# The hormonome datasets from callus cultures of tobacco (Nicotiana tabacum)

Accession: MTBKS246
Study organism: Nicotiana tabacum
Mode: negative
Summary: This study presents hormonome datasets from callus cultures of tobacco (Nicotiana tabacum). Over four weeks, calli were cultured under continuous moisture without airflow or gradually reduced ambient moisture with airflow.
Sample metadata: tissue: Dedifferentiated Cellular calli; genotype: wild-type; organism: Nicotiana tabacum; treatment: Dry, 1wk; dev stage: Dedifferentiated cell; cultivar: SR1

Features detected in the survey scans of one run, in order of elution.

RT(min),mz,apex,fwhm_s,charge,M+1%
6.04,291.071,2.8e3,5,-,-
6.07,291.135,1.7e4,5,-,-
6.11,289.051,5.2e3,4,-,-
6.13,289.112,2.5e3,4,-,-
6.14,291.182,1.6e5,4,-,-
6.18,289.103,3.8e3,5,-,-
6.24,290.988,1.8e3,2,-,-
6.24,291.128,1.7e3,8,-,-
6.26,291.072,3.5e3,7,-,-
6.29,289.076,1.6e4,9,-,-
6.31,291.099,5.8e3,11,-,-
6.32,289.051,6.4e3,5,-,-
6.35,291.145,5.0e4,10,-,-
6.37,291.055,7.1e3,10,-,-
6.38,289.112,2.7e3,5,-,-
6.39,291.182,1.1e4,6,-,-
6.41,289.086,1.4e4,6,-,-
6.41,289.157,1.1e4,5,-,-
6.43,290.988,2.0e3,4,-,-
6.45,289.061,1.7e4,4,-,-
6.46,291.091,1.0e5,6,-,-
6.53,291.171,1.6e4,5,-,-
6.54,289.166,9.3e5,8,-,-
6.54,289.130,1.9e5,6,-,-
6.57,291.135,5.4e6,5,-,-
6.58,289.051,3.0e5,6,-,-
6.69,289.076,1.3e4,9,-,-
6.70,291.124,1.3e3,3,-,-
6.72,289.093,4.0e4,8,-,-
6.73,291.072,2.2e3,11,-,-
6.75,289.130,3.2e5,9,-,-
6.76,291.181,2.9e4,5,-,-
6.81,289.038,1.3e3,4,-,-
6.88,291.096,5.5e5,5,-,-
6.88,289.002,1.1e4,4,-,-
6.88,291.067,1.3e5,4,-,-
6.89,289.075,1.5e4,5,-,-
6.91,289.155,2.2e3,6,-,-
6.93,291.108,2.9e4,7,-,-
6.96,289.104,2.7e3,7,-,-
6.98,291.123,1.7e3,2,-,-
7.00,291.182,7.5e4,5,-,-
7.03,289.157,2.1e3,3,-,-
7.05,291.073,1.8e3,3,-,-
7.07,291.123,1.6e3,4,-,-
7.07,289.076,1.9e4,6,-,-
7.07,291.052,3.3e3,16,-,-
7.10,291.135,1.4e5,9,-,-
7.12,289.093,3.1e4,8,-,-
7.13,291.099,3.5e4,5,-,-
7.13,289.120,5.0e3,15,-,-
7.14,291.145,9.3e4,10,-,-
7.16,291.091,1.1e5,6,-,-
7.18,289.166,2.4e5,13,-,-
7.21,291.066,7.2e3,12,-,-
7.22,291.128,2.2e3,3,-,-
7.22,291.197,1.8e3,3,-,-
7.22,290.988,1.6e3,3,-,-
7.24,291.009,2.0e3,10,-,-
7.28,289.117,1.5e3,2,-,-
7.29,291.099,3.0e4,6,-,-
7.31,289.103,3.6e3,5,-,-
7.32,289.084,8.5e3,8,-,-
7.34,289.062,2.2e4,25,-,-
7.35,289.072,3.5e4,5,-,-
7.37,289.120,7.5e4,4,-,-
7.37,291.127,3.5e3,7,-,-
7.39,289.093,1.2e5,5,-,-
7.39,290.988,2.5e3,4,-,-
7.47,289.166,3.5e5,5,-,-
7.48,289.130,2.3e5,5,-,-
7.49,291.091,1.3e5,3,-,-
7.53,137.049,8.1e3,4,-,-
7.54,141.017,4.6e4,32,-,-
7.55,136.999,1.5e3,9,-,-
7.55,141.056,2.1e4,7,-,-
7.55,141.092,1.1e4,7,-,-
7.56,136.991,1.9e3,4,-,-
7.60,137.029,8.2e2,5,-,-
7.62,137.030,1.2e3,6,-,-
7.66,137.020,1.6e4,6,-,-
7.67,140.986,4.6e4,15,-,-
7.71,137.036,3.1e3,20,-,-
7.71,137.030,1.2e3,4,-,-
7.73,141.050,1.7e4,8,-,-
7.78,137.024,2.3e5,17,-,-
7.81,140.986,4.0e4,3,-,-
7.82,136.999,1.1e3,10,-,-
7.84,141.031,3.3e3,11,-,-
7.87,141.092,9.8e3,12,-,-
7.90,137.061,1.2e4,8,-,-
7.91,140.986,4.6e4,3,-,-
7.93,136.974,1.1e3,5,-,-
7.96,137.035,3.4e3,3,-,-
7.96,137.010,5.4e2,2,-,-
7.97,141.060,7.9e2,3,-,-
7.98,141.044,4.5e3,3,-,-
7.99,141.044,5.6e3,3,-,-
7.99,136.991,1.8e3,11,-,-
7.99,136.999,1.0e3,4,-,-
8.01,141.050,9.0e5,8,-,-
8.04,141.066,2.6e3,2,-,-
8.05,141.031,3.1e3,2,-,-
8.06,141.060,1.2e3,2,-,-
8.06,137.016,6.7e3,3,-,-
8.07,137.019,2.4e4,5,-,-
8.07,137.029,1.7e4,8,-,-
8.07,137.043,7.4e3,5,-,-
8.07,137.039,5.4e3,4,-,-
8.10,137.024,3.9e6,8,-,-
8.12,137.005,5.7e3,8,-,-
8.12,137.038,5.0e3,2,-,-
8.13,140.986,3.2e4,3,-,-
8.17,137.035,3.2e3,3,-,-
8.20,137.044,3.1e3,2,-,-
8.21,137.006,2.3e3,2,-,-
8.22,137.035,3.3e3,4,-,-
8.23,140.986,5.0e4,7,-,-
8.23,136.991,2.1e3,21,-,-
8.25,137.061,3.2e3,7,-,-
8.25,141.067,7.1e2,3,-,-
8.26,137.036,2.8e3,6,-,-
8.26,136.863,5.0e2,2,-,-
8.28,137.097,3.3e3,6,-,-
8.30,137.061,2.7e3,9,-,-
8.30,137.030,2.0e3,6,-,-
8.37,141.056,2.9e4,8,-,-
8.39,137.030,1.8e3,7,-,-
8.41,137.036,2.5e3,6,-,-
8.42,137.019,1.5e3,4,-,-
8.43,136.999,1.4e3,5,-,-
8.47,137.049,2.1e3,4,-,-
8.48,137.036,2.8e3,6,-,-
8.52,141.056,8.3e3,2,-,-
8.53,137.019,1.3e3,2,-,-
8.55,141.056,9.5e3,3,-,-
8.57,137.097,1.1e3,5,-,-
8.57,137.019,1.1e3,2,-,-
8.59,137.036,2.8e3,3,-,-
8.60,140.986,5.2e4,23,-,-
8.62,136.991,2.3e3,9,-,-
8.62,141.092,1.4e4,8,-,-
8.63,137.030,1.3e3,3,-,-
8.65,137.044,9.8e2,4,-,-
8.67,137.061,2.4e3,8,-,-
8.68,141.056,8.8e3,5,-,-
8.68,137.019,1.2e3,4,-,-
8.69,141.031,3.0e3,7,-,-
8.72,347.162,4.8e4,3,-,-
8.73,347.089,1.1e4,6,-,-
8.76,347.147,7.8e3,5,-,-
8.78,348.999,2.5e3,6,-,-
8.81,349.187,8.0e5,5,-,-
8.85,347.102,2.1e5,5,-,-
8.88,349.151,4.0e5,7,-,-
8.90,347.172,6.7e5,13,-,-
8.91,349.177,1.9e4,6,-,-
8.97,349.105,7.7e3,9,-,-
8.97,347.125,6.7e4,5,-,-
9.00,347.102,2.0e5,4,-,-
9.05,349.163,2.3e6,5,-,-
9.10,349.209,2.6e3,3,-,-
9.13,347.135,5.6e4,9,-,-
9.16,347.090,8.2e3,23,-,-
9.17,347.115,3.1e4,12,-,-
9.20,349.094,4.6e6,5,-,-
9.21,349.187,1.1e6,6,-,-
9.27,346.995,8.3e4,48,-,-
9.30,349.178,1.2e4,6,-,-
9.31,347.172,3.5e5,8,-,-
9.39,349.131,7.4e4,6,-,-
9.40,347.126,2.3e6,5,-,-
9.42,349.141,1.8e4,5,-,-
9.44,349.162,1.6e3,3,-,-
9.46,347.162,7.5e3,8,-,-
9.46,349.212,1.3e3,2,-,-
9.48,349.105,4.6e3,3,-,-
9.48,347.115,1.8e5,4,-,-
9.56,178.999,3.9e3,119,-,-
9.57,178.958,1.0e3,5,-,-
9.64,179.088,2.1e4,6,-,-
9.72,179.056,5.6e3,14,-,-
9.72,179.119,5.5e3,5,-,-
9.72,174.122,7.0e2,4,-,-
9.76,174.049,1.7e3,9,-,-
9.81,179.046,2.1e3,8,-,-
9.83,174.085,8.1e4,6,-,-
9.86,174.122,4.0e3,6,-,-
9.87,178.958,1.1e3,4,-,-
9.90,179.014,5.7e4,12,-,-
9.96,178.978,5.3e4,29,-,-
10.00,179.108,1.4e3,14,-,-
10.00,174.097,8.0e2,2,-,-
10.01,179.056,7.8e3,28,-,-
10.08,179.035,1.8e5,9,-,-
10.08,174.049,1.6e3,6,-,-
10.10,174.041,2.1e3,64,-,-
10.11,179.048,4.3e4,6,-,-
10.18,179.010,8.7e3,47,-,-
10.19,179.002,4.0e3,6,-,-
